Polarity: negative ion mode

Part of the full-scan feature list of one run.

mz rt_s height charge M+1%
470.761 48 5.2e2 - -
424.985 48 1.6e2 - -
129.964 48 8.5e1 - -
257.066 49 4.2e2 - -
131.081 49 2.3e2 - -
678.874 49 6.8e1 - -
173.102 49 7.5e2 - -
131.045 50 6.6e2 - -
108.902 50 3.3e2 - -
110.900 50 2.3e2 - -
113.035 50 8.9e1 - -
754.578 50 7.9e1 - -
132.028 50 1.4e3 1 6
333.058 50 3.7e2 - -
678.642 50 2.2e2 - -
127.049 50 2.1e2 - -
912.559 50 9.5e1 - -
544.719 50 6.0e1 - -
504.760 51 4.5e2 - -
194.943 51 3.7e2 - -
368.830 51 3.5e2 - -
640.685 51 3.3e2 - -
350.823 51 1.9e2 - -
259.023 51 1.8e2 - -
602.736 51 1.7e2 - -
642.686 51 1.5e2 - -
738.668 51 1.4e2 - -
466.815 51 1.2e2 - -
332.815 51 9.8e1 - -
394.952 51 7.8e1 - -
355.091 51 6.5e1 - -
370.825 51 6.3e1 - -
245.042 51 4.2e2 - -
162.940 51 4.1e2 - -
176.934 51 7.2e1 - -
197.918 52 2.1e2 - -
165.039 52 5.3e1 - -
107.994 52 6.7e1 - -
703.959 53 3.4e1 - -
602.994 54 9.0e1 - -
566.053 54 1.1e2 1 40
603.004 55 9.8e1 - -
316.739 55 2.0e2 - -
700.974 55 7.2e1 - -
126.905 55 4.5e1 - -
565.045 56 5.7e2 1 20
606.074 56 1.7e2 1 20
261.073 56 9.8e1 - -
535.039 56 6.4e1 - -
533.914 56 6.4e1 - -
549.056 56 3.6e1 - -
535.032 56 5.6e1 - -
649.173 56 5.0e1 - -
718.147 57 2.7e3 1 27
378.033 57 1.8e3 - -
439.079 57 1.4e3 - -
404.105 57 3.5e2 - -
476.990 57 3.4e2 - -
512.971 57 8.5e1 - -
441.082 57 7.2e1 - -
242.080 57 4.2e1 - -
657.076 57 4.0e1 - -
791.032 57 3.1e3 1 25
753.078 57 8.9e2 - -
341.105 57 8.3e2 - -
837.022 57 6.2e2 - -
424.025 57 5.2e2 - -
376.494 57 5.1e2 - -
474.006 57 4.6e2 - -
455.996 57 4.0e2 - -
1133.147 57 2.5e2 - -
996.168 57 2.2e2 - -
839.029 57 2.1e2 - -
801.069 57 2.1e2 - -
1206.043 57 2.0e2 1 37
1039.143 57 1.7e2 1 43
805.992 57 1.2e2 - -
194.928 57 1.1e2 - -
179.056 57 1.0e2 - -
771.066 57 9.7e1 - -
1168.084 57 9.5e1 - -
457.006 57 8.2e1 - -
358.027 57 8.1e1 - -
476.000 57 7.8e1 - -
904.967 57 7.6e1 - -
601.123 57 5.2e1 - -
195.034 57 4.1e1 - -
902.127 57 3.7e1 - -
426.023 57 3.2e1 - -
540.054 58 1.6e2 1 23
342.114 58 1.2e2 - -
209.066 58 8.1e1 - -
346.821 58 4.9e1 - -
1077.094 58 4.2e1 - -
248.848 58 4.0e1 - -
926.961 58 1.7e2 1 26
512.961 58 8.6e1 - -
436.037 59 7.8e1 - -
115.003 59 5.9e1 - -
133.013 60 4.7e1 - -
